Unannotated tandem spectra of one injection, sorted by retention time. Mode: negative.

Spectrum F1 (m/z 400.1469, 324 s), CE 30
m/z: 96.0091 Int.: 3
m/z: 99.9257 Int.: 5
m/z: 103.9125 Int.: 13
m/z: 114.0195 Int.: 4
m/z: 118.8995 Int.: 12
m/z: 119.9074 Int.: 6
m/z: 124.0071 Int.: 100
m/z: 135.9023 Int.: 7
m/z: 283.2392 Int.: 3
m/z: 284.2413 Int.: 11
m/z: 285.2448 Int.: 3
m/z: 364.1703 Int.: 30
m/z: 400.1464 Int.: 45

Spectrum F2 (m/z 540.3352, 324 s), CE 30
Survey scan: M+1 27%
m/z: 60.0343 Int.: 1
m/z: 60.0384 Int.: 4
m/z: 78.9592 Int.: 1
m/z: 96.9598 Int.: 1
m/z: 116.9283 Int.: 1
m/z: 152.9962 Int.: 1
m/z: 168.0432 Int.: 1
m/z: 224.0692 Int.: 1
m/z: 255.2325 Int.: 6
m/z: 472.3133 Int.: 1
m/z: 480.3082 Int.: 8
m/z: 540.3352 Int.: 100

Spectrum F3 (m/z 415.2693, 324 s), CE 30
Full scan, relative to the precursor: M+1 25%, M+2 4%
m/z: 61.0434 Int.: 4
m/z: 96.9599 Int.: 10
m/z: 115.0336 Int.: 7
m/z: 177.0335 Int.: 14
m/z: 255.2312 Int.: 13
m/z: 271.2096 Int.: 100
m/z: 279.2315 Int.: 15
m/z: 295.2283 Int.: 6
m/z: 338.8905 Int.: 5

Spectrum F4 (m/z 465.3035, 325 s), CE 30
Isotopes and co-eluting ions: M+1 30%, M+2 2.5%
m/z: 96.9600 Int.: 8
m/z: 465.3028 Int.: 100

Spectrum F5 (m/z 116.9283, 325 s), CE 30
m/z: 99.9256 Int.: 2
m/z: 116.9283 Int.: 100

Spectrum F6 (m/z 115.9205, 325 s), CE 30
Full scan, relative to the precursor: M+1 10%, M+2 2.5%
m/z: 99.9256 Int.: 5
m/z: 115.9205 Int.: 100

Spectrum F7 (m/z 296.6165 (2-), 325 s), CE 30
m/z: 66.1497 Int.: 1
m/z: 96.9600 Int.: 5
m/z: 100.1197 Int.: 1
m/z: 134.8946 Int.: 5
m/z: 135.8943 Int.: 1
m/z: 227.3051 Int.: 1
m/z: 235.2071 Int.: 1
m/z: 279.1955 Int.: 2
m/z: 296.6164 Int.: 100
m/z: 299.0265 Int.: 1
m/z: 496.2714 Int.: 3
m/z: 497.2797 Int.: 1

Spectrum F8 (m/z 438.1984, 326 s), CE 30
m/z: 112.9371 Int.: 3
m/z: 196.0377 Int.: 6
m/z: 241.2168 Int.: 58
m/z: 280.2638 Int.: 3
m/z: 312.2360 Int.: 9
m/z: 358.2410 Int.: 3
m/z: 391.2842 Int.: 100
m/z: 392.2875 Int.: 79
m/z: 438.1968 Int.: 6

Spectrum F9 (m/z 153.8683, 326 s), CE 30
m/z: 153.8683 Int.: 100

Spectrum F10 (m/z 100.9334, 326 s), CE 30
m/z: 99.9256 Int.: 1
m/z: 100.9334 Int.: 100
m/z: 101.0247 Int.: 1

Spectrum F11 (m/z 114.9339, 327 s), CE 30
m/z: 41.9984 Int.: 1
m/z: 97.9313 Int.: 1
m/z: 99.9258 Int.: 3
m/z: 114.9339 Int.: 100

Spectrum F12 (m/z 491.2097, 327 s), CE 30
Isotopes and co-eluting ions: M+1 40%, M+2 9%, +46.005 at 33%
m/z: 73.0293 Int.: 1
m/z: 96.9601 Int.: 1
m/z: 100.9334 Int.: 4
m/z: 116.9284 Int.: 6
m/z: 152.9954 Int.: 2
m/z: 279.2322 Int.: 1
m/z: 361.0405 Int.: 1
m/z: 429.2020 Int.: 1
m/z: 433.2629 Int.: 15
m/z: 447.2217 Int.: 1
m/z: 447.3444 Int.: 1
m/z: 456.1293 Int.: 1
m/z: 473.2002 Int.: 4
m/z: 473.3274 Int.: 1
m/z: 491.2099 Int.: 100

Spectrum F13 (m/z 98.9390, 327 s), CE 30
m/z: 55.0189 Int.: 2
m/z: 98.9390 Int.: 100

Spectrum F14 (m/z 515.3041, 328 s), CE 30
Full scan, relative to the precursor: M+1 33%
m/z: 515.1019 Int.: 1
m/z: 515.1414 Int.: 1
m/z: 515.3029 Int.: 100
m/z: 515.4642 Int.: 1
m/z: 515.5056 Int.: 1

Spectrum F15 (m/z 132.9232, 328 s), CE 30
m/z: 100.9334 Int.: 23
m/z: 115.9204 Int.: 100
m/z: 116.9207 Int.: 3
m/z: 132.9231 Int.: 40

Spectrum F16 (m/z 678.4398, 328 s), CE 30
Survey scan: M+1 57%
m/z: 116.9283 Int.: 100
m/z: 279.2321 Int.: 3
m/z: 280.2364 Int.: 3

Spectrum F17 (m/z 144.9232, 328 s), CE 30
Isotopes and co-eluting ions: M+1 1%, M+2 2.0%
m/z: 100.9334 Int.: 100

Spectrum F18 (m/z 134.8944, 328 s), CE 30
m/z: 117.9177 Int.: 1
m/z: 134.8943 Int.: 100

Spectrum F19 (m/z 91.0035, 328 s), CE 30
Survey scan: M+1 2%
m/z: 44.9981 Int.: 100

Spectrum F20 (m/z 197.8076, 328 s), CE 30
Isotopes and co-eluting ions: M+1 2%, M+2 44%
m/z: 160.8418 Int.: 24
m/z: 162.8388 Int.: 63
m/z: 197.8075 Int.: 100

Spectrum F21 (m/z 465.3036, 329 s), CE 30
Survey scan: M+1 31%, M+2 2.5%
m/z: 96.9599 Int.: 8
m/z: 465.3027 Int.: 100

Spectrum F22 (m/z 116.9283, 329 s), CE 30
m/z: 99.9255 Int.: 1
m/z: 116.9283 Int.: 100

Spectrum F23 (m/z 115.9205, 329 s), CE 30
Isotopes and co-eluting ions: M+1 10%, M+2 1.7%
m/z: 99.9256 Int.: 5
m/z: 115.9204 Int.: 100

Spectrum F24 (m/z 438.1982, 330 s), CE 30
m/z: 112.9370 Int.: 3
m/z: 152.9955 Int.: 2
m/z: 241.2167 Int.: 3
m/z: 280.2640 Int.: 3
m/z: 312.2358 Int.: 9
m/z: 358.2401 Int.: 3
m/z: 391.2840 Int.: 100
m/z: 392.2874 Int.: 78
m/z: 438.1975 Int.: 7

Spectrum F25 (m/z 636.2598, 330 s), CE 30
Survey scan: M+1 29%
m/z: 116.9283 Int.: 100
m/z: 243.1964 Int.: 3

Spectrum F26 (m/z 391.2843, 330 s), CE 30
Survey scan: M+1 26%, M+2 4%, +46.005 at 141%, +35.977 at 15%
m/z: 391.1496 Int.: 1
m/z: 391.1788 Int.: 1
m/z: 391.2830 Int.: 100
m/z: 391.4175 Int.: 1

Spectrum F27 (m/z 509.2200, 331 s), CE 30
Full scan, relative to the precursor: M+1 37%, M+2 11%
m/z: 80.9650 Int.: 2
m/z: 96.9599 Int.: 49
m/z: 116.9282 Int.: 17
m/z: 140.0116 Int.: 5
m/z: 152.9957 Int.: 11
m/z: 227.0319 Int.: 6
m/z: 281.2479 Int.: 100
m/z: 282.2518 Int.: 2
m/z: 283.2644 Int.: 2
m/z: 471.3127 Int.: 3
m/z: 473.2068 Int.: 2
m/z: 474.2066 Int.: 31

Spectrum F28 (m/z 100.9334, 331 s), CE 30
m/z: 99.9255 Int.: 1
m/z: 100.9333 Int.: 100

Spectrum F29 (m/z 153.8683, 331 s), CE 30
m/z: 153.8683 Int.: 100

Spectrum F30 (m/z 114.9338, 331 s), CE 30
m/z: 97.9311 Int.: 2
m/z: 99.9258 Int.: 4
m/z: 114.9338 Int.: 100

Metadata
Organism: Mus musculus
Mass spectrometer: Thermo Orbitrap Exploris 120
Preparation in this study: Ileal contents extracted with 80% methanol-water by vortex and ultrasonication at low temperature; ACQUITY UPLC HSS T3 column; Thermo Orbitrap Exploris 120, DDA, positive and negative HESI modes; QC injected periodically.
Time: 8 weeks
Extract: 80% methanol-water
Treatment: saline control (gavage)
Material: ileal contents
Dose: 0 mg/kg
Strain: C57BL/6J
Dataset: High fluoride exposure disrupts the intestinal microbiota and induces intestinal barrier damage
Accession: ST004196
